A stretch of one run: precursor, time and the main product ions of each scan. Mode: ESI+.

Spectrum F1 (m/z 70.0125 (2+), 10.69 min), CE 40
tall, above 30% of base peak: 101.3192,137.2485

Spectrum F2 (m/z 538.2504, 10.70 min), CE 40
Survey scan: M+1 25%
tall, above 30% of base peak: 538.2490
medium, 10-30%: 89.0595,178.8535,237.9013,238.7422,268.8299,459.3057,502.2304,520.2363,530.3504

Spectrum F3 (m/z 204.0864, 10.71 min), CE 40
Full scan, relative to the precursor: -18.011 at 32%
tall, above 30% of base peak: 60.0446,63.7185,69.4971,82.8927,83.1205,94.3829,166.2303

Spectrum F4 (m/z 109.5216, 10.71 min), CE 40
tall, above 30% of base peak: 87.0040
medium, 10-30%: 96.0094
short, below 10%: 72.9372,74.9977,77.9986,84.0027,86.0066,90.9479

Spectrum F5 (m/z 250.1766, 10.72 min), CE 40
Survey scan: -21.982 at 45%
tall, above 30% of base peak: 60.6627,64.2176,67.2904,75.7723,157.3120,179.2997,199.1399,225.0152,244.9883

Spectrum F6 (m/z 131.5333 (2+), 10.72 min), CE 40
tall, above 30% of base peak: 88.0041,97.0096
medium, 10-30%: 76.5151,85.5204,87.0040,89.0019,98.0072,99.5121,106.0146,115.9638,133.9747
short, below 10%: 88.0230,108.5174,116.9719

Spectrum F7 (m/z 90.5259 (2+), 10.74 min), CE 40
tall, above 30% of base peak: 56.9650,67.5102
medium, 10-30%: 63.1000,65.0311,80.5606,82.1586,106.9666,111.6762,152.9614

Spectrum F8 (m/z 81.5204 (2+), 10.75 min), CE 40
tall, above 30% of base peak: 54.0341,56.9649,140.4072
medium, 10-30%: 55.4377,56.3241,71.0475,93.8296,115.5932,120.5264,157.1165

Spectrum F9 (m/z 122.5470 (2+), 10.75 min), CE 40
tall, above 30% of base peak: 56.9651,67.5100,76.5151,79.0179,88.0231
medium, 10-30%: 58.5048
short, below 10%: 70.0126,79.5198,85.5204,88.5249,90.5259,97.0285,99.5310

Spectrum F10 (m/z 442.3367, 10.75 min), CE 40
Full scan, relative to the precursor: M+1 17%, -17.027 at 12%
tall, above 30% of base peak: 59.0494
medium, 10-30%: 57.0701,89.0602,348.6913

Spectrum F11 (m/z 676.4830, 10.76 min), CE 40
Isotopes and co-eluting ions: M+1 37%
tall, above 30% of base peak: 55.0547,59.0495,101.0599,468.7155
medium, 10-30%: 113.1147,121.9336,494.1846

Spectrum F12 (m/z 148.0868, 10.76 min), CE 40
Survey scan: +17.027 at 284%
tall, above 30% of base peak: 64.9274,123.9644,148.0868
medium, 10-30%: 54.0038,101.0831,124.0146

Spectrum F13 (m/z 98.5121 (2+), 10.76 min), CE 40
tall, above 30% of base peak: 56.9651,57.0451,72.0444
medium, 10-30%: 56.0499,57.0531,71.0494,71.0590,76.5154,87.0043,92.0769,147.9373

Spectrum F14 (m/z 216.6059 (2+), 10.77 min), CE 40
tall, above 30% of base peak: 63.9695,72.9981,74.4343,74.9311,75.6268,76.2741,86.2033,91.0757,120.1202,151.9402,226.3819,236.4979,330.7924,363.8947

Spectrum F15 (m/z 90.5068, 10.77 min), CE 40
tall, above 30% of base peak: 56.9650,76.5150
medium, 10-30%: 57.6863,60.9595,67.5100,70.6944

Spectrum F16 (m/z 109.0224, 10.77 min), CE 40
tall, above 30% of base peak: 87.0040
medium, 10-30%: 86.0064,96.0094
short, below 10%: 71.9404,72.9371,74.9976,77.9987,84.0027,90.9477,95.0118

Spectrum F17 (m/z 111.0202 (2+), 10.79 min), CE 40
tall, above 30% of base peak: 87.0039,88.0042,97.0095
medium, 10-30%: 76.5155,85.5206,96.0095,113.9639,115.9640,131.9742,133.9745
short, below 10%: 56.9651,87.5054,98.0070,135.9705

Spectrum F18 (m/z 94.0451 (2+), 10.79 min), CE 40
tall, above 30% of base peak: 71.0291,80.0344
medium, 10-30%: 59.5213,68.5265,71.5296,82.5371
short, below 10%: 62.0239,72.0279,80.5351,81.0334,83.0377,100.0245,118.0349

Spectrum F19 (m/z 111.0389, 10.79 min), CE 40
tall, above 30% of base peak: 87.0040,97.0096
medium, 10-30%: 88.0041,96.0092
short, below 10%: 56.9651,72.9373,86.0175,88.0228,98.0074

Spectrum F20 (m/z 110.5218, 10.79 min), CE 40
tall, above 30% of base peak: 87.0040,96.0095
medium, 10-30%: 88.0041,97.0096
short, below 10%: 50.9766,56.9651,72.9373,74.9973,77.9989,106.0147

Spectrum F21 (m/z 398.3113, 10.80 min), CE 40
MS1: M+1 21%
tall, above 30% of base peak: 59.0494
medium, 10-30%: 57.0702,213.8526,238.8124

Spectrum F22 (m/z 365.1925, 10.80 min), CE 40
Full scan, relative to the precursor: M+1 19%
tall, above 30% of base peak: 92.0836,113.1295,132.8999,222.2211,243.9289,248.2321,365.1916

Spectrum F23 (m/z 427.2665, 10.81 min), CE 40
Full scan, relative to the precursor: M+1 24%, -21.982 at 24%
tall, above 30% of base peak: 427.2675
medium, 10-30%: 63.5971,104.6158,140.7716,242.8424

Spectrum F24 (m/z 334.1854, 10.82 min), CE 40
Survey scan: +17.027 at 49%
tall, above 30% of base peak: 61.0880,68.9434,142.8674,202.9772

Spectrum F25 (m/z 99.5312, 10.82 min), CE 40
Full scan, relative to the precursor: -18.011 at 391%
tall, above 30% of base peak: 55.0180,55.0549,72.0445

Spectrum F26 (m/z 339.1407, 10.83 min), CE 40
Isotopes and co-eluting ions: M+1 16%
tall, above 30% of base peak: 140.0552,144.1921,215.0169,336.2060

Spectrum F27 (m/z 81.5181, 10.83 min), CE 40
tall, above 30% of base peak: 54.0341,56.9650
medium, 10-30%: 67.9910

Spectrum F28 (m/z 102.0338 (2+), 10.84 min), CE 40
tall, above 30% of base peak: 56.9651,60.0447,67.5100,76.5151,88.0231
medium, 10-30%: 59.0606,61.0398,79.0178
short, below 10%: 58.5049,58.5273,61.0478,85.5202,92.0752,97.0286

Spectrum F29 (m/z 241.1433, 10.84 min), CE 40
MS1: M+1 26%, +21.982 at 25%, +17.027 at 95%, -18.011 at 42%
tall, above 30% of base peak: 57.9319,64.9074,123.0802,131.9243,220.7957

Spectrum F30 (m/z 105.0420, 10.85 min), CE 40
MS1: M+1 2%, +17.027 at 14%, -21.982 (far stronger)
tall, above 30% of base peak: 60.9580,64.0160,105.0448
medium, 10-30%: 58.0655,64.9550,81.0142,90.0195

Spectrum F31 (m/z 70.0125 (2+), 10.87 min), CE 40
tall, above 30% of base peak: 54.5148,64.9550,83.8035,84.2784,115.8768,121.0584

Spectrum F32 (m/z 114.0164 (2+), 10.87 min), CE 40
tall, above 30% of base peak: 71.0291,80.0344
medium, 10-30%: 59.5213,82.5372
short, below 10%: 50.5162,62.0239,68.5266,71.5296,74.0600,91.0008,91.5428,99.0060,100.0243,118.0342

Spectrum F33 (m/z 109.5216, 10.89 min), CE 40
tall, above 30% of base peak: 87.0040
medium, 10-30%: 96.0095
short, below 10%: 71.9404,72.9371,74.9976,77.9987,84.0027,86.0065,90.9476

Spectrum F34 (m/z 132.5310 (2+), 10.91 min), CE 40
tall, above 30% of base peak: 86.0965,88.0042,89.0020,97.0095,98.0072
medium, 10-30%: 76.5150,85.5206,99.5123,100.5099,106.0148,107.0123,115.9640,117.9594,135.9699

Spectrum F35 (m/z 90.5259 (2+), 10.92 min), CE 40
tall, above 30% of base peak: 56.9650,76.5151
medium, 10-30%: 111.9811,117.9490,170.4301,178.6314

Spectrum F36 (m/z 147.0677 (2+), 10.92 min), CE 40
tall, above 30% of base peak: 64.9275,123.9642
medium, 10-30%: 124.0151
short, below 10%: 56.9649,59.5017,84.2666,94.1442,99.7298,101.3428,112.5441,124.0470,142.0253,147.0664,254.9266

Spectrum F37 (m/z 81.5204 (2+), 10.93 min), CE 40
tall, above 30% of base peak: 54.0342,56.9992,58.3369,76.4674,106.5180,109.5477

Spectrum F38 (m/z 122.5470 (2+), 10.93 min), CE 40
tall, above 30% of base peak: 56.9651,67.5100,76.5151,79.0179,88.0231
medium, 10-30%: 58.5048
short, below 10%: 70.0126,79.5198,85.5206,88.5249,90.5259,97.0285,99.5309

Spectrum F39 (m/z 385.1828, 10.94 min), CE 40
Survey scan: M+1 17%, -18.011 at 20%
tall, above 30% of base peak: 56.5254,85.1554,97.7712,182.3258,193.0707,244.8138,269.4362,313.8792

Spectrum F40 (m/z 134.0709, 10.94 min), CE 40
tall, above 30% of base peak: 90.0008,99.0061,100.0058,134.0710
medium, 10-30%: 91.0007,98.0073,119.9573
short, below 10%: 61.9280,80.9958,89.0015,105.0699,108.0115,110.0158,120.9650

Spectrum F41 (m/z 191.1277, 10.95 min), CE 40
tall, above 30% of base peak: 105.9633,128.0196
medium, 10-30%: 70.0718,86.9928,101.0599,121.1583,146.0298

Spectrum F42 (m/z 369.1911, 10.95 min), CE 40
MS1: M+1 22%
tall, above 30% of base peak: 106.8898,124.0869,160.2043,334.9672,339.8528

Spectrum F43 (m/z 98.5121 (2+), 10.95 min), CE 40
tall, above 30% of base peak: 56.9650,57.0451
medium, 10-30%: 56.0497,57.0531,66.6518,71.0490,71.0607,72.0445,76.5154,87.0040,104.1848,104.2942,140.0342,141.6706

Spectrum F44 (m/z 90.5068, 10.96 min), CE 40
tall, above 30% of base peak: 56.9651,76.5150
medium, 10-30%: 53.3258,56.8266,62.5533,65.2833,78.8230

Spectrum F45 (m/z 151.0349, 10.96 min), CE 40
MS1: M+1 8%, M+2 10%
tall, above 30% of base peak: 88.0042,97.0097
medium, 10-30%: 87.0040,100.0244,105.0032,115.9642,118.0352,133.9750
short, below 10%: 68.9522,86.9928,91.0543,106.0146,111.0201,128.0191

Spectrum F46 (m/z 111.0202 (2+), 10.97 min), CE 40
tall, above 30% of base peak: 87.0040,88.0043,96.0095,97.0095,113.9635
medium, 10-30%: 76.5151,85.5206,98.0073,115.9639,131.9742
short, below 10%: 56.9652,87.5060,106.0151,133.9746

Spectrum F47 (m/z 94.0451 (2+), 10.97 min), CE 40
tall, above 30% of base peak: 71.0293,80.0346
medium, 10-30%: 59.5214,68.5266,71.5297,82.5373
short, below 10%: 50.5162,62.0241,72.0280,80.5351,81.0334,100.0242,118.0348

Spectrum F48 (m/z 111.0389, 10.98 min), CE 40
tall, above 30% of base peak: 87.0040,88.0043,96.0091,97.0095
medium, 10-30%: 98.0073
short, below 10%: 56.9650,72.9375

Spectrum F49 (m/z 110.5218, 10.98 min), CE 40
tall, above 30% of base peak: 87.0040,97.0095
medium, 10-30%: 88.0042,96.0093
short, below 10%: 56.9652,72.9370,77.0135,77.9989,106.0150,108.9585

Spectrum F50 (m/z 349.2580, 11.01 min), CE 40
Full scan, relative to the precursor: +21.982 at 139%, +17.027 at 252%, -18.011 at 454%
tall, above 30% of base peak: 51.4948,56.3436,93.8266,108.5431,112.7028,199.9526

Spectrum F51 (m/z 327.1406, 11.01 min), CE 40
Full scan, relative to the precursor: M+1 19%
tall, above 30% of base peak: 77.9810,92.0825,123.0418,137.0574,225.8080

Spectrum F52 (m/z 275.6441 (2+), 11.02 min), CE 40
tall, above 30% of base peak: 77.0937,108.4671,180.1900,265.9544,383.1964

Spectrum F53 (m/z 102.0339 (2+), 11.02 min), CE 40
tall, above 30% of base peak: 56.9652,60.0447,67.5101,76.5151,88.0233
medium, 10-30%: 58.5048,59.0607,61.0398,79.0179
short, below 10%: 61.0480,85.5205,97.0285

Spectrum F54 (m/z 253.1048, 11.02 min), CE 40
tall, above 30% of base peak: 52.0253,56.0836,70.0510,102.0193,113.8477,162.2066

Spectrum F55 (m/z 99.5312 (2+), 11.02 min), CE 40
tall, above 30% of base peak: 72.0770,78.3544,83.0128,85.9283,114.5165,119.0426,127.0086,139.3151

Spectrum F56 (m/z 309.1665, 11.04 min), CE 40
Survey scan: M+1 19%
tall, above 30% of base peak: 52.2973,66.2799,104.0417,118.3726,126.4874,156.3136,217.8652

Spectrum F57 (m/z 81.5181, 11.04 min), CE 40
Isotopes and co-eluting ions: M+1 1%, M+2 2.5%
tall, above 30% of base peak: 54.0341
medium, 10-30%: 51.3945,56.8159,56.9450,57.1349,76.5150

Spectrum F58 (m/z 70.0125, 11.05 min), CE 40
tall, above 30% of base peak: 69.0449
medium, 10-30%: 70.0652
short, below 10%: 70.0290,70.0399,70.0482

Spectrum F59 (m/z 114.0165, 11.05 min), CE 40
tall, above 30% of base peak: 71.0291,80.0344
short, below 10%: 74.0600,91.0013,99.0063,100.0244

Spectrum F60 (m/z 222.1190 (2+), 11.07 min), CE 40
tall, above 30% of base peak: 53.4550,59.8171,91.3571,92.0762,127.6409,133.5885,167.4036,171.2144,222.1187,225.0426,236.6588,239.4857,379.0267,391.7758

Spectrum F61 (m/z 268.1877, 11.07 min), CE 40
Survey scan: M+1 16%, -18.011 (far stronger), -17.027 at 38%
tall, above 30% of base peak: 120.0751,166.8728,178.1435,268.1890

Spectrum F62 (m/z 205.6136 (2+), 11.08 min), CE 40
tall, above 30% of base peak: 52.4522,53.5452,56.4099,59.0098,65.5430,95.8629,107.0604,109.2557,245.8275,313.1177

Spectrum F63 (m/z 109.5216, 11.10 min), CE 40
tall, above 30% of base peak: 87.0040
medium, 10-30%: 96.0094
short, below 10%: 71.9402,72.9372,74.9976,77.9986,84.0028,86.0065,90.9475,98.0134

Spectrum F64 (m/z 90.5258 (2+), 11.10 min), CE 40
tall, above 30% of base peak: 56.9651,62.4439,72.9586,76.5153,77.3896,97.3818,109.1323,122.6581

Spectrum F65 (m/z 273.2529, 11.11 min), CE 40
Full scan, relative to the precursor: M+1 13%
tall, above 30% of base peak: 57.8719,61.2613,75.2094,132.3116

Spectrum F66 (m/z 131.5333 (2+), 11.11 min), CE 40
tall, above 30% of base peak: 88.0041,97.0096
medium, 10-30%: 87.0040,89.0021,98.0072,99.5121,106.0146,108.5174,115.9638,133.9745
short, below 10%: 76.5151,85.5206,100.5100,116.9719

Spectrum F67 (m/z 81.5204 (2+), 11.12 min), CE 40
tall, above 30% of base peak: 54.0341,56.9651
medium, 10-30%: 54.2277,94.1451,94.2718,116.8314,126.0648

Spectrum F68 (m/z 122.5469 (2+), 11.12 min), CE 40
tall, above 30% of base peak: 56.9651,67.5100,76.5151,79.0179,88.0232
medium, 10-30%: 58.5048
short, below 10%: 70.0126,79.5197,85.5204,88.5249,90.5259,97.0285,99.5309

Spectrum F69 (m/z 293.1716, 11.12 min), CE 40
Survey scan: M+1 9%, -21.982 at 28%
tall, above 30% of base peak: 89.0485,91.7999,108.7063,123.4443,182.8849,293.1712

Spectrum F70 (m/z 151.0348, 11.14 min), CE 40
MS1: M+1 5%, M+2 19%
tall, above 30% of base peak: 88.0043,97.0095
medium, 10-30%: 100.0239,105.0032,106.0147,115.9638
short, below 10%: 56.9650,78.9987,87.0041,116.9723,118.0350,128.0192,133.9743,146.0305

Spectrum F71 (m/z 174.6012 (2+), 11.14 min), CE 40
tall, above 30% of base peak: 50.6534,56.9651,59.3316,74.9307,81.5036,84.9597,116.0021,127.1459,151.9403,160.9639,183.0121,193.4427,217.1167,238.0297

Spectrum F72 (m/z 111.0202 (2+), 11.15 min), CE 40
tall, above 30% of base peak: 87.0040,88.0041,97.0096,113.9635
medium, 10-30%: 87.5054,96.0092,98.0073,115.9638,131.9742,133.9751
short, below 10%: 76.5150,85.5203,89.0021,99.5121

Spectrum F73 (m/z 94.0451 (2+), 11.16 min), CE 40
tall, above 30% of base peak: 71.0291,80.0344
medium, 10-30%: 59.5214,68.5265,71.5297,82.5371
short, below 10%: 62.0239,72.0279,80.5350,81.0334,91.5425,100.0244,118.0349

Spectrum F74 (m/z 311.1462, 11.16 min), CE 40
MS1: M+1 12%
tall, above 30% of base peak: 50.3354,51.1218,61.8655,78.4296,88.1754,91.3836,92.9785,94.8105,107.0593,130.4128,167.3693

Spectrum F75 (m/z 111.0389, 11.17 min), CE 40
tall, above 30% of base peak: 87.0039,88.0041,97.0095
medium, 10-30%: 56.9651,89.0018,96.0092,98.0070
short, below 10%: 88.0228,106.0152

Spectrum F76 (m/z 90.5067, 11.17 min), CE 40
tall, above 30% of base peak: 56.9650,76.5151
medium, 10-30%: 53.5653,71.3427,75.2651,77.0548

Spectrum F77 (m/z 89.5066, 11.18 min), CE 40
tall, above 30% of base peak: 55.0545,56.9651,72.0808
medium, 10-30%: 72.0447

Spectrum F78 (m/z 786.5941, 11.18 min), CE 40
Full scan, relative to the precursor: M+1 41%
tall, above 30% of base peak: 86.0963,124.9997,184.0734
short, below 10%: 160.1456,310.0401,326.8163,420.1173,438.1831,627.2468

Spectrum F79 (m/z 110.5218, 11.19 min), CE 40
tall, above 30% of base peak: 87.0040,88.0040,97.0095
medium, 10-30%: 96.0095
short, below 10%: 56.9650,72.9372,74.9976,90.9478,106.0146

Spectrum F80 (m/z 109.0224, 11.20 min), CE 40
tall, above 30% of base peak: 87.0040
medium, 10-30%: 74.9977,96.0094
short, below 10%: 72.9371,77.9989,84.0030,86.0063,98.0134

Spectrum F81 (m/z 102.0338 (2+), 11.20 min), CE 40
tall, above 30% of base peak: 56.9651,60.0447,67.5100,76.5153,88.0232
medium, 10-30%: 59.0606,61.0399,79.0179
short, below 10%: 56.1061,58.5048,61.0470,85.5206,190.1771,195.8757

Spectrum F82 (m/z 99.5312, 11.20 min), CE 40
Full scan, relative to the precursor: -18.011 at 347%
tall, above 30% of base peak: 71.0601,83.0861

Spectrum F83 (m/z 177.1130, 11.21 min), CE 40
tall, above 30% of base peak: 54.5882,57.1185,65.2320,74.0239,88.0393,119.4313,138.8321,143.7299,171.2706

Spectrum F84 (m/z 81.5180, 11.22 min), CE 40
tall, above 30% of base peak: 54.0341,56.9651,62.9666

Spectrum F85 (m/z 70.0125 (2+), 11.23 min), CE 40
tall, above 30% of base peak: 50.7304,85.0288,96.0765,116.5612

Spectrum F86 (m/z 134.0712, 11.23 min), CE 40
tall, above 30% of base peak: 90.0009,99.0060,100.0059
medium, 10-30%: 91.0004,98.0073,108.0115,119.9573,134.0706
short, below 10%: 53.0192,70.9442,71.0293,106.0649,117.9594,120.9654

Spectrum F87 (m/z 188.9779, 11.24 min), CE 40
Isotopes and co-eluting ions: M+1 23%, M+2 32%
tall, above 30% of base peak: 56.9649,57.0702,71.0424,119.9355,121.9727

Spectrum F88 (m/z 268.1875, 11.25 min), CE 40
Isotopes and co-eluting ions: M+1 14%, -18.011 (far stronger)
tall, above 30% of base peak: 250.1776,268.1877
short, below 10%: 72.4080,80.7127,165.4443

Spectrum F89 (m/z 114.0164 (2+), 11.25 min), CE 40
tall, above 30% of base peak: 71.0292,80.0345
medium, 10-30%: 59.5213,82.5371
short, below 10%: 62.0240,68.5266,71.5297,74.0600,80.5351,91.0011,91.5425,99.0064,100.0243,118.0352

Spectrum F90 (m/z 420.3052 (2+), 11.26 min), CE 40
tall, above 30% of base peak: 59.0494,89.0596
medium, 10-30%: 63.1582,69.9083,143.6810,162.1029,162.9274,170.9369,189.3986,219.1118,238.8748,294.8285,656.7371,821.1356

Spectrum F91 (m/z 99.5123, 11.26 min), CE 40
tall, above 30% of base peak: 58.0653,69.0437,72.0442

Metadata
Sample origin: Canis lupus familiaris
Acquired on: Thermo Q Exactive Orbitrap
Sample: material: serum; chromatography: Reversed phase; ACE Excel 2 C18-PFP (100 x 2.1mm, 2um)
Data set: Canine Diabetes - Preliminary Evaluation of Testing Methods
